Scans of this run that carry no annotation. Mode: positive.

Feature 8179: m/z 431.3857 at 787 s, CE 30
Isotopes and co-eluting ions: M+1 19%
{"mzs": [64.112,86.616,95.086,201.533,310.090],
 "intensities": [49,48,53,100,49]}

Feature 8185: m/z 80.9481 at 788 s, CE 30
{"mzs": [60.468,80.948],
 "intensities": [54,100]}

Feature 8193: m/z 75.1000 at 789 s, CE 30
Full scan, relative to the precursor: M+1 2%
{"mzs": [75.100],
 "intensities": [100]}

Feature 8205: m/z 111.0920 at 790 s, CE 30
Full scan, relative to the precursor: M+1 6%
{"mzs": [70.065,111.092],
 "intensities": [20,100]}

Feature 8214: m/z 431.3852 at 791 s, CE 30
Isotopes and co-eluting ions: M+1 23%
{"mzs": [81.070,88.085,170.223,358.712],
 "intensities": [85,70,80,100]}

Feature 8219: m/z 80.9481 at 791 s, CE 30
{"mzs": [65.993,79.055,80.948],
 "intensities": [23,33,100]}

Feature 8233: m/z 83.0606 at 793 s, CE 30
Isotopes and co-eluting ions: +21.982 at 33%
{"mzs": [56.050,83.061],
 "intensities": [3,100]}

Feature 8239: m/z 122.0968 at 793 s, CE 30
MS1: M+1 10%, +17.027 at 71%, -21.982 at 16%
{"mzs": [79.055,122.097],
 "intensities": [1,100]}

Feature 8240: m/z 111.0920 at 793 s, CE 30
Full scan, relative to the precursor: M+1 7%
{"mzs": [70.065,111.092],
 "intensities": [23,100]}

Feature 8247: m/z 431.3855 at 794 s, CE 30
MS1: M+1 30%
{"mzs": [72.935,79.049,289.093,341.853],
 "intensities": [80,69,85,100]}

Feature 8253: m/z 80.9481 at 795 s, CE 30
{"mzs": [54.034,62.070,80.948],
 "intensities": [29,16,100]}

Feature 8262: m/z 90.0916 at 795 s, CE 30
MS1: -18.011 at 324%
{"mzs": [72.816],
 "intensities": [100]}

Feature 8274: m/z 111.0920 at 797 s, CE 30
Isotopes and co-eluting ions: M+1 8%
{"mzs": [70.065,111.092],
 "intensities": [21,100]}

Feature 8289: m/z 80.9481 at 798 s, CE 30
{"mzs": [64.048,65.994,79.055,80.948],
 "intensities": [17,27,23,100]}

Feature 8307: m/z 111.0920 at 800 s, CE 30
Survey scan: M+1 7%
{"mzs": [70.065,111.092],
 "intensities": [22,100]}

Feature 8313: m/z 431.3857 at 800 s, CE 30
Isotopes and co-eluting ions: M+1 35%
{"mzs": [81.070,95.086,99.989,201.206,302.189],
 "intensities": [100,66,60,86,58]}

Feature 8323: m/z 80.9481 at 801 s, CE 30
{"mzs": [54.005,54.034,79.055,80.948],
 "intensities": [13,15,17,100]}

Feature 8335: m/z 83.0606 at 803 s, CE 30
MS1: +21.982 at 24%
{"mzs": [56.050,83.061],
 "intensities": [2,100]}

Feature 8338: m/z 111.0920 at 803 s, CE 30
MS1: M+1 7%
{"mzs": [70.065,111.092],
 "intensities": [22,100]}

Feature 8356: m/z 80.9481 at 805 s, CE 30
{"mzs": [65.994,79.054,80.948],
 "intensities": [14,16,100]}

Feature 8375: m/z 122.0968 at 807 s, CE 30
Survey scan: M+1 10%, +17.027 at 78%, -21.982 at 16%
{"mzs": [79.054,122.097],
 "intensities": [1,100]}

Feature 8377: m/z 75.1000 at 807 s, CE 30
{"mzs": [56.010,75.100],
 "intensities": [1,100]}

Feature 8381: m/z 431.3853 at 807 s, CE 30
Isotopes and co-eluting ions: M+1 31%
{"mzs": [53.597,64.158,65.210,66.128,81.070,120.251,135.294,173.389,203.510,225.011,249.427],
 "intensities": [58,64,57,75,100,74,64,66,65,68,68]}

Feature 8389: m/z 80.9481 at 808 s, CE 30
{"mzs": [54.034,65.993,75.876,79.055,80.948],
 "intensities": [17,19,15,20,100]}

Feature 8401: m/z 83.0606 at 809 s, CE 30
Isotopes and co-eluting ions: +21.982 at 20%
{"mzs": [56.050,83.061],
 "intensities": [2,100]}

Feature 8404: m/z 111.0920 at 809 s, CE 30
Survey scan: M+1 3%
{"mzs": [70.065,111.092],
 "intensities": [23,100]}

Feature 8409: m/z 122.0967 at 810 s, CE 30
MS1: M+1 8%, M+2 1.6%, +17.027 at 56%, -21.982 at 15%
{"mzs": [79.054,122.097],
 "intensities": [1,100]}

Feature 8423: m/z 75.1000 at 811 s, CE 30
{"mzs": [62.073,75.100],
 "intensities": [1,100]}

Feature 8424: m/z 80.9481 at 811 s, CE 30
{"mzs": [80.948,81.017,81.034,81.070],
 "intensities": [100,23,15,18]}

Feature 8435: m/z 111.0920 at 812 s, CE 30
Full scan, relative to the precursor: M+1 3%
{"mzs": [70.065,111.092],
 "intensities": [21,100]}

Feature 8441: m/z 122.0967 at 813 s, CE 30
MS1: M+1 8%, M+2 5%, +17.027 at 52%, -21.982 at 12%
{"mzs": [79.054,122.097],
 "intensities": [1,100]}

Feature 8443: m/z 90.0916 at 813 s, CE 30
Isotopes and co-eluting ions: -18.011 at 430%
{"mzs": [65.617],
 "intensities": [100]}

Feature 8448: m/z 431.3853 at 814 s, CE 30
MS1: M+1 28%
{"mzs": [60.686,67.017,81.070,87.472,91.260,142.551,185.006,319.524,389.613],
 "intensities": [27,28,100,30,32,33,28,32,33]}

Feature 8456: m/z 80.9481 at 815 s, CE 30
{"mzs": [54.034,71.165,80.948],
 "intensities": [17,16,100]}

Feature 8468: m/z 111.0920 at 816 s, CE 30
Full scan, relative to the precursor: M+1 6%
{"mzs": [70.065,111.092],
 "intensities": [22,100]}

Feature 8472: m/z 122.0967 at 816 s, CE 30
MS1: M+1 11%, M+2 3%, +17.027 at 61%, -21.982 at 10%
{"mzs": [79.054,122.097],
 "intensities": [1,100]}

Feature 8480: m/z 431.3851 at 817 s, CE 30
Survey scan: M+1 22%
{"mzs": [95.086,175.149,197.170,304.192],
 "intensities": [31,21,100,24]}

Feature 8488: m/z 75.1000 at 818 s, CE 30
{"mzs": [66.048,75.100],
 "intensities": [1,100]}

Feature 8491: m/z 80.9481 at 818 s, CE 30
{"mzs": [51.046,80.948],
 "intensities": [13,100]}

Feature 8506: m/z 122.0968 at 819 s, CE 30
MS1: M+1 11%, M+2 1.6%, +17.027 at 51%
{"mzs": [79.054,122.097],
 "intensities": [1,100]}

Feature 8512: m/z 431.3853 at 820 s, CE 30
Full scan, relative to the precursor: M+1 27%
{"mzs": [52.014,81.070,95.086,96.944,247.932,251.059],
 "intensities": [45,100,72,50,60,49]}

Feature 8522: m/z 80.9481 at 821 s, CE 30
{"mzs": [50.058,67.914,80.948],
 "intensities": [17,20,100]}

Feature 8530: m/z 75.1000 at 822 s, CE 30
{"mzs": [65.046,75.100],
 "intensities": [1,100]}

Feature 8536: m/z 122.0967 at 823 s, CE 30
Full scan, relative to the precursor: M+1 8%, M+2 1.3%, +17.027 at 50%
{"mzs": [79.054,122.097],
 "intensities": [1,100]}

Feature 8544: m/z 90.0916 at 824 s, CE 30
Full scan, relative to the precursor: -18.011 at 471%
{"mzs": [75.888],
 "intensities": [100]}

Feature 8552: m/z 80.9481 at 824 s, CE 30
{"mzs": [71.102,80.948],
 "intensities": [18,100]}

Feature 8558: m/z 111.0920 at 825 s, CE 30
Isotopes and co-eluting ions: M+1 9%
{"mzs": [70.065,111.092],
 "intensities": [21,100]}

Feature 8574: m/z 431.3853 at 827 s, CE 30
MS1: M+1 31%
{"mzs": [81.070,83.085,91.976,95.086,119.085,175.148],
 "intensities": [100,58,63,99,58,63]}

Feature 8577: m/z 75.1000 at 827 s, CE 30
{"mzs": [66.826,69.797,75.100],
 "intensities": [1,1,100]}

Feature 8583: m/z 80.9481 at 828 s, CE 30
{"mzs": [50.977,54.034,62.908,80.948],
 "intensities": [13,26,16,100]}

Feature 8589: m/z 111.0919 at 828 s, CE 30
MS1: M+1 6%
{"mzs": [70.065,111.092],
 "intensities": [21,100]}

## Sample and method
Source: Homo sapiens
Acquired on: Thermo Q Exactive Plus Orbitrap
Material: jejunum lumen supernatant
Time: time point 5
Method: HILIC, positive mode
Sample: factor: Time point 5
Dataset: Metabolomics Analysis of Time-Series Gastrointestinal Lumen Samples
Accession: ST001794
